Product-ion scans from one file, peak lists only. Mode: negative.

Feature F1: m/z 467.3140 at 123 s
**top (> 70 %)** 387.1849
**low (≤ 10 %)** 129.0556

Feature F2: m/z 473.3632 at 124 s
**top (> 70 %)** 145.0618
**high (30–70 %)** 227.0648
**mid (10–30 %)** 141.0169 249.0466
**low (≤ 10 %)** 127.0514 143.0211 167.0436

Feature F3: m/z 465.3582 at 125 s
**top (> 70 %)** 135.0299
**low (≤ 10 %)** 75.0086 89.0244

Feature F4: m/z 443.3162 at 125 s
**top (> 70 %)** 173.9863 333.0396
**high (30–70 %)** 167.0825 211.0723 255.0621 275.0338
**mid (10–30 %)** 273.0725 289.0496
**low (≤ 10 %)** 75.0088 94.9806 112.0403 140.0352 148.0070 153.0669 157.0981 183.0774 185.0929 191.9969 201.0880 231.0441 245.0233 245.0596 261.0182 261.0544 263.0704 271.0389 351.0504 368.9843

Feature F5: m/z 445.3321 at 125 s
**top (> 70 %)** 167.0210

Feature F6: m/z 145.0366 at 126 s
**top (> 70 %)** 97.0043
**low (≤ 10 %)** 98.0075

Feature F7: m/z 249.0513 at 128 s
**top (> 70 %)** 187.0069 230.9965
**high (30–70 %)** 107.0501
**low (≤ 10 %)** 79.9573 149.0458 151.0399 231.0232

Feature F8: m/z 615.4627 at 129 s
**top (> 70 %)** 156.0278
**high (30–70 %)** 141.0169
**low (≤ 10 %)** 223.0199 238.0307 320.0336

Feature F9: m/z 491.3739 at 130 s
**top (> 70 %)** 191.0562
**low (≤ 10 %)** 405.1015

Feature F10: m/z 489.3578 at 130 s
**top (> 70 %)** 232.9246
**high (30–70 %)** 254.9066
**mid (10–30 %)** 214.9140

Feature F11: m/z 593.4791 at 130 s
**top (> 70 %)** 145.0618
**mid (10–30 %)** 227.0647 313.1129
**low (≤ 10 %)** 127.0510 335.0952 357.0764

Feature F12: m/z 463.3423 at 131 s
**top (> 70 %)** 180.0665
**mid (10–30 %)** 202.0485
**low (≤ 10 %)** 93.0344 107.0501 119.0501 163.0400 220.0589

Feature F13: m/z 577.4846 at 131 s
**top (> 70 %)** 467.3737
**mid (10–30 %)** 449.3634
**low (≤ 10 %)** 405.3741 467.3158

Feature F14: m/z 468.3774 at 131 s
**top (> 70 %)** 141.0169
**high (30–70 %)** 142.0202
**low (≤ 10 %)** 140.0256 223.0199 224.0233

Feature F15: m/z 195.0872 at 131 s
**top (> 70 %)** 187.1088
**mid (10–30 %)** 145.0983
**low (≤ 10 %)** 125.0973 128.0355 143.1193 187.0150 188.1121

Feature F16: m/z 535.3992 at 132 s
**top (> 70 %)** 135.0299
**mid (10–30 %)** 75.0087
**low (≤ 10 %)** 89.0243 191.0561 203.9823 274.8807 292.8912 330.8480

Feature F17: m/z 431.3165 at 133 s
**top (> 70 %)** 167.0210
**low (≤ 10 %)** 124.0152

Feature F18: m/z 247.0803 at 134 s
**top (> 70 %)** 88.0403
**high (30–70 %)** 130.0621
**low (≤ 10 %)** 112.0515 130.0872

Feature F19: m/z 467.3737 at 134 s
**top (> 70 %)** 387.1849
**low (≤ 10 %)** 96.9600 98.9558 129.0556

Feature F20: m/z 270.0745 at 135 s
**top (> 70 %)** 234.9135
**low (≤ 10 %)** 78.9590 96.9695 156.9361 216.9028

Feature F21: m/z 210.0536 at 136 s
**top (> 70 %)** 197.0679
**mid (10–30 %)** 115.0400
**low (≤ 10 %)** 97.0406 140.0465 154.0496 169.0730

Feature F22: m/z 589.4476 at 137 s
**top (> 70 %)** 471.1340
**high (30–70 %)** 339.1649
**mid (10–30 %)** 78.9589 223.0700 237.0490 295.0545 295.1749 365.1444 383.1544 427.1446
**low (≤ 10 %)** 96.9693 197.0543 239.0644 251.0646 273.0718 321.1542 325.1490 337.1495 369.1387 372.8661 373.0028 409.1342 413.1288 416.8111 434.8058 434.8227 452.9603 453.1239

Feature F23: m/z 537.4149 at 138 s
**top (> 70 %)** 448.3067

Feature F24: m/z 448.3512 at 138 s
**top (> 70 %)** 124.0073
**low (≤ 10 %)** 79.9573 275.8804 315.8727 393.8503

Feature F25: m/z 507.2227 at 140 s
**top (> 70 %)** 412.8251
**high (30–70 %)** 179.0562
**low (≤ 10 %)** 85.0294 89.0243 161.0455 314.8734

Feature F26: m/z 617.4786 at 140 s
**top (> 70 %)** 141.0170
**low (≤ 10 %)** 223.0200

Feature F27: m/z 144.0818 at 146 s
**top (> 70 %)** 139.0877
**high (30–70 %)** 139.0194
**mid (10–30 %)** 82.0662 95.0165 129.0219 139.0072
**low (≤ 10 %)** 79.9573 80.9652 111.0113 123.0565 140.0469

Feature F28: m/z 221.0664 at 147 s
**top (> 70 %)** 78.9590
**low (≤ 10 %)** 96.9694 120.9806

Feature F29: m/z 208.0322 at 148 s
**top (> 70 %)** 195.0521
**mid (10–30 %)** 180.0288
**low (≤ 10 %)** 151.1127 195.1023 196.0558

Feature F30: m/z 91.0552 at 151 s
**top (> 70 %)** 88.0121

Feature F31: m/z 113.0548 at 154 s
**top (> 70 %)** 111.0199
**low (≤ 10 %)** 83.0137 110.9755 111.0449

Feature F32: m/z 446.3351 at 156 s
**top (> 70 %)** 372.8576
**mid (10–30 %)** 78.9590 267.0188 280.9980 373.0051
**low (≤ 10 %)** 96.9695 111.0086 194.9977 225.0079 234.9134 238.9877 241.0396 250.9874 255.0185 268.9981 285.0294 311.0087 354.8465 372.9686 373.1716

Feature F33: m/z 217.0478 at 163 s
**top (> 70 %)** 120.0123
**mid (10–30 %)** 207.0119 207.0443
**low (≤ 10 %)** 126.9048 165.0666 166.0620 207.0771

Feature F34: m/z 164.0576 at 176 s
**top (> 70 %)** 116.0716
**high (30–70 %)** 158.0822 158.1186
**mid (10–30 %)** 116.9284
**low (≤ 10 %)** 99.9258 114.0924 114.9492 157.9438 158.9117 158.9391

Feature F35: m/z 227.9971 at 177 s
**top (> 70 %)** 94.9250 169.1233 213.0153
**high (30–70 %)** 174.9544 197.9916 213.0304 213.1130
**mid (10–30 %)** 87.0087 92.9278 96.9219 213.0555 213.0875 213.1236 213.1496 213.1857
**low (≤ 10 %)** 114.0559 151.1126 156.9439 169.0982 177.0337 184.1082 194.9418 212.9521

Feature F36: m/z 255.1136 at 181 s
**top (> 70 %)** 238.0256
**high (30–70 %)** 154.9474 238.1558
**mid (10–30 %)** 82.9634 94.9806 109.0770 118.0296 118.9806 150.9168 238.0499

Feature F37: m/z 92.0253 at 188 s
**top (> 70 %)** 90.0277
**low (≤ 10 %)** 88.0121

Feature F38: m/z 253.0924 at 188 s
**top (> 70 %)** 216.9107 234.9210
**high (30–70 %)** 148.0405
**mid (10–30 %)** 146.0612 173.0720 235.0394 235.0723
**low (≤ 10 %)** 78.9591 86.0247 92.0506 106.9808 120.0454 128.0507 130.0664 131.0376 134.0612 144.0455 146.0247 155.0616 160.0405 163.0878 171.0563 190.0509 191.0826 214.9141 217.0620 217.9091 235.9207

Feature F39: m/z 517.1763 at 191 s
**top (> 70 %)** 190.0454
**high (30–70 %)** 108.0423
**mid (10–30 %)** 141.0169
**low (≤ 10 %)** 272.0484

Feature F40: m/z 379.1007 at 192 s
**top (> 70 %)** 304.0319 314.0163 332.0266 332.0390
**high (30–70 %)** 302.0386 304.0446 314.0291 329.0304 330.0337 333.0231 334.0266
**mid (10–30 %)** 216.9999 286.0219 301.0349 303.0403 305.0287 311.0196 312.0231 315.0121 316.0159 331.0346 335.0280
**low (≤ 10 %)** 214.0032 270.0261 284.0280 286.0340 288.0371 306.0321

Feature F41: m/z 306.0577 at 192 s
**top (> 70 %)** 279.0527
**low (≤ 10 %)** 99.0087 161.0262 279.2326

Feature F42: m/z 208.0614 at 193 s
**top (> 70 %)** 195.0521
**mid (10–30 %)** 180.0288
**low (≤ 10 %)** 151.1127 195.1023 196.0558

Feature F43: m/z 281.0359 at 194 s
**top (> 70 %)** 118.0510
**mid (10–30 %)** 259.0910
**low (≤ 10 %)** 215.0650

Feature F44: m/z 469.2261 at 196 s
**top (> 70 %)** 96.9600
**low (≤ 10 %)** 273.0722 291.0832

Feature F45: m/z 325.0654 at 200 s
**top (> 70 %)** 274.8806
**high (30–70 %)** 292.8913
**mid (10–30 %)** 232.9246

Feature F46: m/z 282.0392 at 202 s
**top (> 70 %)** 225.0879
**high (30–70 %)** 260.1248
**mid (10–30 %)** 145.0982 181.0981 242.1144
**low (≤ 10 %)** 96.0089 163.0874 243.0985 277.9310

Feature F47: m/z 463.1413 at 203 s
**top (> 70 %)** 285.9891
**mid (10–30 %)** 227.9599 241.9994
**low (≤ 10 %)** 103.9200 158.9622 259.9491

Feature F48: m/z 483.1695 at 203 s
**top (> 70 %)** 232.9246
**mid (10–30 %)** 396.8653
**low (≤ 10 %)** 145.0981 378.8545 396.8401

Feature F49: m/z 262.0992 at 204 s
**top (> 70 %)** 159.1138 247.0933
**high (30–70 %)** 203.1036
**mid (10–30 %)** 88.0403
**low (≤ 10 %)** 75.0087 114.0559 132.0302 141.1033 143.0825 157.0981 171.0773 185.0930 189.0879 201.0878 229.0827

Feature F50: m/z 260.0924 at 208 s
**top (> 70 %)** 167.1077
**high (30–70 %)** 81.0345 124.0529
**mid (10–30 %)** 85.0658 149.0971 243.1349
**low (≤ 10 %)** 95.0501 109.0657 123.0450 123.0814 130.0508 143.1190 145.0980 152.0843 155.0713 171.1138 181.1235 181.1345 211.0976 225.1133 243.0176 243.1233

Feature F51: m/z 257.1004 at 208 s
**top (> 70 %)** 142.9751
**high (30–70 %)** 241.0254 241.2171
**mid (10–30 %)** 141.0168 156.9906
**low (≤ 10 %)** 123.8502 190.0751 241.1802
